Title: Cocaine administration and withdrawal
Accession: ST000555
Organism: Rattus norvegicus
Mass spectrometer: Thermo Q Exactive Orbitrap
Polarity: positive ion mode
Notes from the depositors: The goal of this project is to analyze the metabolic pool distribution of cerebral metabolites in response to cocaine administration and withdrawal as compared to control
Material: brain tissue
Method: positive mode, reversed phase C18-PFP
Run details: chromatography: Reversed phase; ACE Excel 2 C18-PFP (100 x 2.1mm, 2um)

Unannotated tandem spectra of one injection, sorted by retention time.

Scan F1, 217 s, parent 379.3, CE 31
MAJOR | 370.6; 362.2
MODERATE | 361.5
MINOR | 363.1; 360.4; 294.3; 273.5; 216.3

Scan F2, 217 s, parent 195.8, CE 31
MAJOR | 163.9
MODERATE | 178.1; 177.1; 154.1
MINOR | 179.1; 168.2; 167.1; 153.1; 151.1; 150.3; 149.2; 138.2; 137.1; 135.1; 133.2; 89.1

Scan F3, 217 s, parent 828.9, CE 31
MAJOR | 812.4; 803.2; 789.2; 781.6; 753.2; 707.9
MODERATE | 810.8; 798.5; 796.2; 780.7; 779.5; 755.9; 713.0; 712.3; 687.7
MINOR | 813.5; 804.4; 790.2; 756.7; 704.6; 703.6; 647.3

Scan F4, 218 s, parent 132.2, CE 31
MAJOR | 86.1

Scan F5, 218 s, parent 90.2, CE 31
MAJOR | 72.1
MODERATE | 62.0
MINOR | 73.1; 61.2

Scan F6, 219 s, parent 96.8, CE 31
MAJOR | 97.2; 79.1; 69.2; 55.2
MODERATE | 67.2; 63.8

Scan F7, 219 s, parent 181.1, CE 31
MAJOR | 135.1; 134.1; 133.2
MODERATE | 149.0
MINOR | 163.1; 162.0; 160.9; 132.3

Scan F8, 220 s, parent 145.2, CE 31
MAJOR | 127.1; 85.1
MODERATE | 86.2
MINOR | 103.2; 99.1

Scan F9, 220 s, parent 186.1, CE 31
MAJOR | 169.1; 168.2; 167.1; 157.0; 110.1
MODERATE | 170.0; 158.1; 154.0; 153.0; 151.2; 144.1; 143.1; 140.2; 139.1; 138.2; 126.2; 123.2; 111.2
MINOR | 159.1; 149.1; 141.1; 125.3

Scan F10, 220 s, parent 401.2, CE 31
MAJOR | 392.7; 384.2
MINOR | 295.5; 273.5; 251.6

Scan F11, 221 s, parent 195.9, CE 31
MAJOR | 163.9
MODERATE | 178.1; 177.1
MINOR | 179.1; 167.1; 161.1; 154.1; 153.1; 151.0; 149.0; 138.2; 137.2; 135.2; 133.1

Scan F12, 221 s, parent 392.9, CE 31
MAJOR | 384.1
MODERATE | 375.2; 374.2; 287.0; 264.9; 243.0; 221.1
MINOR | 384.7; 362.2; 356.3; 348.5; 346.2; 308.2; 273.4; 251.5; 235.2; 229.6; 199.1; 177.1

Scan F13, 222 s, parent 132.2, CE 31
MAJOR | 86.1

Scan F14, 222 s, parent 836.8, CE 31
MAJOR | 790.2
MINOR | 812.1; 789.5

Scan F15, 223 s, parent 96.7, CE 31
MAJOR | 79.2; 69.2; 55.1

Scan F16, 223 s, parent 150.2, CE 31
MAJOR | 150.2; 133.2; 132.1; 131.1
MODERATE | 130.2; 123.2; 122.2; 121.1; 107.2

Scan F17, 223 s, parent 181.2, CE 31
MAJOR | 135.1; 134.1; 133.1
MODERATE | 149.0
MINOR | 163.0; 162.0; 160.9; 136.2

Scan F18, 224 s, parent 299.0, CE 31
MAJOR | 150.1
MODERATE | 149.2
MINOR | 280.1; 212.1

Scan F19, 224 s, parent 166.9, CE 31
MAJOR | 149.1; 135.0; 120.1
MODERATE | 150.1; 148.0; 139.2; 138.1; 123.1; 121.1
MINOR | 134.3; 125.1; 124.2; 107.2

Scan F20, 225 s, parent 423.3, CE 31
MAJOR | 414.7; 406.3
MODERATE | 273.6
MINOR | 370.7; 317.6; 295.5; 251.5; 229.8

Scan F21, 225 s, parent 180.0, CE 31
MAJOR | 163.1; 161.1; 134.2; 133.1; 132.1
MODERATE | 162.1; 152.2; 151.1; 135.1; 121.2; 119.2
MINOR | 59.2

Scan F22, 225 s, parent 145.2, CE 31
MAJOR | 127.1; 85.1
MODERATE | 99.1; 86.1
MINOR | 103.1

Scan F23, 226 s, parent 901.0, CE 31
MAJOR | 886.0; 869.9; 863.8; 860.0; 792.1; 726.3; 700.0
MODERATE | 867.1; 862.7; 848.8; 787.1; 784.1; 783.2; 735.4; 727.1; 717.8; 691.2; 649.5; 640.9; 635.5; 593.0; 584.4

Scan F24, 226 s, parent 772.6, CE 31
MAJOR | 745.8; 742.1; 735.6; 720.1; 719.2; 716.8; 596.4
MODERATE | 743.3; 741.2; 738.9; 727.3; 726.4; 721.4; 717.8; 701.0; 700.3; 691.6; 649.7; 640.9; 593.1; 584.2; 544.3

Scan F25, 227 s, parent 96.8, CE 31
MAJOR | 79.0; 69.2; 54.7

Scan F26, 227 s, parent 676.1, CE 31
MAJOR | 604.0; 599.7; 593.0; 544.9; 544.2; 535.7; 424.2
MODERATE | 656.0; 649.4; 637.4; 633.5; 618.6; 617.8; 606.9; 599.0; 578.0; 566.2; 536.4; 528.5; 527.1; 484.9; 467.0

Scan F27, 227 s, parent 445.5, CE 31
MAJOR | 436.7; 428.3
MODERATE | 295.6; 273.6; 251.6
MINOR | 414.8; 392.8; 339.4; 317.5; 229.6

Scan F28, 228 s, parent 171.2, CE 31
MAJOR | 89.1
MODERATE | 72.1
MINOR | 153.2

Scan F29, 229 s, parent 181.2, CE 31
MAJOR | 135.1; 134.2; 133.1
MODERATE | 149.0
MINOR | 163.1; 162.1; 161.0; 136.2; 132.1

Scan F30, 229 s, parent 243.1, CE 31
MAJOR | 225.9; 200.1; 198.1; 172.1
MODERATE | 243.1; 216.1; 201.2; 199.1; 173.1
MINOR | 227.1

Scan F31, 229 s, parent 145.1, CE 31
MAJOR | 127.1; 85.1
MODERATE | 103.1; 99.1; 86.1
MINOR | 126.1

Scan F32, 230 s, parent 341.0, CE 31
MAJOR | 171.2
MINOR | 323.2; 322.2; 310.2; 212.0

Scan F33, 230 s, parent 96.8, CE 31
MAJOR | 79.0; 68.8; 56.1; 55.2
MODERATE | 78.4; 69.5

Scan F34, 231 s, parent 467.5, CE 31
MAJOR | 458.7; 450.3
MODERATE | 295.6; 273.5; 251.5; 229.6
MINOR | 436.7; 414.6; 405.9; 339.7; 317.7; 221.1; 207.7

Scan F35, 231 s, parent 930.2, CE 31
MAJOR | 911.7; 869.3; 868.7; 864.5; 790.1; 560.2; 473.1; 374.0
MODERATE | 916.8; 913.5; 912.5; 896.6; 865.4; 855.5; 811.8; 561.3; 542.2; 532.3; 474.2; 455.2; 445.3; 375.2

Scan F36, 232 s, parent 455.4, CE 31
MAJOR | 411.3; 410.3; 409.3; 156.1
MODERATE | 443.0; 437.3; 353.3; 300.2; 283.2; 254.3; 198.2; 180.1
MINOR | 436.2; 412.4; 381.2; 226.2

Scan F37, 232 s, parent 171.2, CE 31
MAJOR | 89.1
MODERATE | 153.0; 125.1; 72.0
MINOR | 152.1; 143.2; 135.1; 124.1; 97.1

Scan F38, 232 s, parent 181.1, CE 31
MAJOR | 135.1; 134.2; 133.1
MODERATE | 163.1; 149.1
MINOR | 162.1; 160.9; 132.3

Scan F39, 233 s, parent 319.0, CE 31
MAJOR | 301.2; 300.2; 272.2
MODERATE | 299.3; 290.1; 286.2; 273.3; 263.3; 167.2; 141.2
MINOR | 309.2; 302.1; 291.2; 277.1; 274.1; 271.1; 260.0; 221.0; 168.2; 151.1; 150.2; 149.2

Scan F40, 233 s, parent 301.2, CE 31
MAJOR | 134.1; 133.2
MODERATE | 271.2
MINOR | 270.3

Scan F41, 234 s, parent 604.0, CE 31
MAJOR | 303.1; 302.1; 301.2
MODERATE | 300.4
MINOR | 585.5; 572.9; 273.3; 272.2; 271.4

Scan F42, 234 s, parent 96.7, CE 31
MAJOR | 79.1; 69.1; 55.2
MODERATE | 67.1

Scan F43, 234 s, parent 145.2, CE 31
MAJOR | 127.1; 85.1
MODERATE | 86.1
MINOR | 103.2; 99.1

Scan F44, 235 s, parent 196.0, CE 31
MAJOR | 150.1
MODERATE | 164.0; 163.2; 149.3

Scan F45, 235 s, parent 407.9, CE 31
MAJOR | 392.8; 390.3; 389.2; 379.2; 364.2; 362.0; 361.1; 332.2; 327.8; 279.3; 278.0; 235.1
MODERATE | 407.5; 376.5; 375.0; 363.1; 355.3; 346.2; 334.2; 323.3; 322.3; 319.4

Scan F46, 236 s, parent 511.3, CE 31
MAJOR | 494.2
MODERATE | 480.8; 458.8; 317.4; 295.5; 273.6; 265.0; 251.5; 229.6; 221.1
MINOR | 502.6; 472.1; 450.2; 449.5; 397.1; 353.1; 339.4; 309.1; 243.0; 207.6; 199.2; 177.1

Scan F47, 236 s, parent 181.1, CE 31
MAJOR | 135.1; 134.1; 133.1
MODERATE | 149.0
MINOR | 163.0; 162.1; 161.1

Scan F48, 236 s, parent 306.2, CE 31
MAJOR | 288.1
MODERATE | 289.1; 260.2; 228.2
MINOR | 270.1; 242.1; 201.1; 146.0

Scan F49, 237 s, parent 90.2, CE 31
MAJOR | 72.1
MODERATE | 73.1; 62.1
MINOR | 61.0; 58.0

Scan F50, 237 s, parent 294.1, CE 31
MAJOR | 276.1
MODERATE | 277.1; 258.1; 120.1
MINOR | 259.1

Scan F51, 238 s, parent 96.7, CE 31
MAJOR | 79.1; 69.2; 67.1; 55.2
MODERATE | 97.1; 80.0

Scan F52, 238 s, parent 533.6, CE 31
MAJOR | 516.4
MODERATE | 524.8; 515.8; 502.7; 480.7; 472.4; 339.5; 317.6; 295.5; 273.7; 265.2; 251.6; 243.1; 229.6; 221.1; 207.5
MINOR | 503.4; 471.6; 383.5; 361.6; 309.1; 177.0

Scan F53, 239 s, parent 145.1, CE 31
MAJOR | 127.0; 85.1
MODERATE | 86.1
MINOR | 103.1; 99.1

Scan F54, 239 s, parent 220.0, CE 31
MAJOR | 203.0; 202.1; 201.1; 126.2
MODERATE | 192.2; 191.2
MINOR | 205.2; 204.0; 189.0; 188.1; 187.0; 185.3; 184.4; 178.2; 177.1; 176.3; 175.2; 173.1; 163.2; 159.1; 137.2; 127.2

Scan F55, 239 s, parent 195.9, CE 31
MAJOR | 164.0; 163.2
MODERATE | 178.1; 177.2; 154.0
MINOR | 179.0; 168.2; 167.1; 153.0; 151.1; 150.1; 149.1; 138.2; 137.0; 135.1; 134.1; 133.2

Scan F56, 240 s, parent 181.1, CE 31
MAJOR | 134.1; 133.1
MODERATE | 163.1; 149.0; 135.1
MINOR | 162.0; 161.0; 132.3

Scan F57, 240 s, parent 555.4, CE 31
MAJOR | 538.2; 524.9; 502.9
MODERATE | 494.4; 339.4; 317.5; 295.6; 273.7; 265.1; 251.6; 229.7; 221.0; 207.7; 177.1
MINOR | 516.5; 471.8; 427.4; 361.4; 353.1; 309.0; 243.1; 199.3

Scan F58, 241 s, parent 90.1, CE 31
MAJOR | 72.1
MODERATE | 73.0; 62.2; 61.3
MINOR | 58.1

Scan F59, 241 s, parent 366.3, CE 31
MAJOR | 321.3; 320.3
MODERATE | 322.3; 293.3; 264.2
MINOR | 305.3; 292.2

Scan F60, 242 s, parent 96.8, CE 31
MAJOR | 79.1; 69.1; 55.2
MODERATE | 94.1; 67.2

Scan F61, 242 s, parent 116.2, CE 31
MAJOR | 84.1; 70.1

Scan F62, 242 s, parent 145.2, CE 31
MAJOR | 127.1; 85.1
MODERATE | 103.1; 86.1
MINOR | 99.1

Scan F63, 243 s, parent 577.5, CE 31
MAJOR | 560.4; 546.9; 524.7; 295.5; 273.4; 229.7; 221.1
MODERATE | 559.7; 538.1; 516.2; 515.5; 383.6; 353.1; 339.6; 317.7; 265.0; 251.8; 251.2; 243.0; 207.5; 199.2; 177.2
